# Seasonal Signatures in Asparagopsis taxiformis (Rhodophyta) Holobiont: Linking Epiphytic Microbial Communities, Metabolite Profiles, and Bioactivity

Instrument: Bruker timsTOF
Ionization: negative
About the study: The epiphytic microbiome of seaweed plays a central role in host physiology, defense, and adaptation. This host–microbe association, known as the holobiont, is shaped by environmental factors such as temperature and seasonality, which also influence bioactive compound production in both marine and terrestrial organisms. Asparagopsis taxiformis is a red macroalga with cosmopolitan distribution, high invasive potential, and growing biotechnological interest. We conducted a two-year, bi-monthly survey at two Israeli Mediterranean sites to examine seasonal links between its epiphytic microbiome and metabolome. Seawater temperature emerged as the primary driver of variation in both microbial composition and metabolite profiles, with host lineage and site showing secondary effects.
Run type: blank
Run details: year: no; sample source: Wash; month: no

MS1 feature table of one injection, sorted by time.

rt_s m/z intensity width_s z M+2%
19 264.9261 1.5e3 9 - -
28 145.9710 3.7e3 5 - -
29 400.8686 2.4e4 6 - -
29 334.8969 1.6e4 7 - -
29 294.9044 1.3e4 7 - -
29 228.9323 1.2e4 10 - -
29 347.8872 8.5e3 5 - -
29 206.9503 7.7e3 8 - -
29 612.7983 7.5e3 4 - -
29 367.8831 6.4e3 5 - -
29 506.8328 6.0e3 6 - -
29 312.9148 5.8e3 7 - -
29 364.8750 3.9e3 6 - -
29 546.8257 3.7e3 5 - -
29 144.9650 3.7e3 5 - -
29 352.8634 2.0e3 5 - -
29 204.9708 1.9e3 10 - -
29 142.9963 1.9e3 8 - -
29 416.8417 1.8e3 5 - -
29 456.8348 1.5e3 5 - -
31 144.9757 1.3e4 7 - -
31 100.9858 9.0e3 7 - -
31 440.8610 8.7e3 6 - -
31 344.8791 3.9e3 8 - -
31 311.8922 3.1e3 5 - -
31 417.8581 3.0e3 6 - -
31 397.8606 2.8e3 7 - -
31 450.8428 2.7e3 6 - -
31 376.9078 2.4e3 6 - -
31 270.9432 2.2e3 11 - -
31 162.9604 2.2e3 33 - -
31 470.8389 2.2e3 5 - -
31 350.8709 1.7e3 65 - -
32 291.8965 2.8e3 11 - -
44 204.9708 1.5e3 8 - -
50 308.8853 1.6e3 9 - -
51 186.1136 2.4e3 6 - -
56 346.8471 1.5e3 113 - -
60 235.9054 1.6e3 32 - -
72 264.9262 1.5e3 28 - -
79 306.8976 1.5e3 28 - -
101 306.8977 1.5e3 14 - -
115 116.9508 1.6e3 10 - -
115 235.9054 1.5e3 44 - -
118 264.9257 1.7e3 45 - -
126 500.8152 1.5e3 29 - -
149 176.9361 2.0e3 161 - -
150 235.9054 1.7e3 19 - -
160 142.9965 1.6e3 16 - -
163 388.8358 1.5e3 61 - -
170 308.8846 1.5e3 6 - -
172 116.9507 1.6e3 31 - -
194 204.9710 1.5e3 10 - -
201 388.8361 1.8e3 49 - -
203 264.9260 1.8e3 110 - -
213 235.9056 1.7e3 83 - -
214 288.8878 4.8e3 81 - -
214 346.8475 1.6e3 22 - -
218 308.8845 2.2e3 72 - -
221 116.9507 1.9e3 48 - -
225 361.8674 1.9e3 60 - -
225 370.8899 1.5e3 4 - -
226 156.9434 2.3e3 244 - -
231 414.8491 2.0e3 9 - -
231 262.9078 1.9e3 108 - -
232 420.1883 5.9e3 6 - -
237 417.8573 2.1e3 46 - -
237 450.8416 1.8e3 29 - -
238 341.8699 1.8e3 59 - -
239 500.8158 3.2e3 50 - -
239 291.8965 3.0e3 52 - -
239 372.8616 1.6e3 25 - -
239 246.9307 1.5e3 60 - -
240 397.8605 2.1e3 55 - -
241 344.8785 2.9e3 54 - -
241 364.8747 2.5e3 63 - -
243 222.9152 6.2e3 258 - -
243 306.8979 2.0e3 186 - -
243 450.8203 1.5e3 19 - -
249 311.8925 2.7e3 43 - -
256 143.1081 3.0e3 6 - -
257 327.1822 3.7e3 7 - -
258 299.0450 5.1e3 18 1 -
258 612.7981 1.7e3 28 - -
263 262.0614 1.9e3 15 - -
264 144.9651 2.2e3 91 - -
265 221.0674 1.0e4 15 1 -
265 144.9756 7.7e3 63 - -
265 301.0527 6.1e3 17 - -
265 512.9812 3.7e3 11 - -
265 472.9890 2.5e3 16 - -
265 389.0065 2.2e3 9 - -
265 488.9602 1.6e3 8 - -
265 391.9320 1.6e3 13 - -
266 239.0781 6.1e4 15 1 8
266 261.0601 1.1e4 18 - -
266 407.0166 3.7e3 16 - -
266 341.0448 2.8e3 14 - -
266 343.0633 2.4e3 16 - -
266 321.0813 2.3e3 18 - -
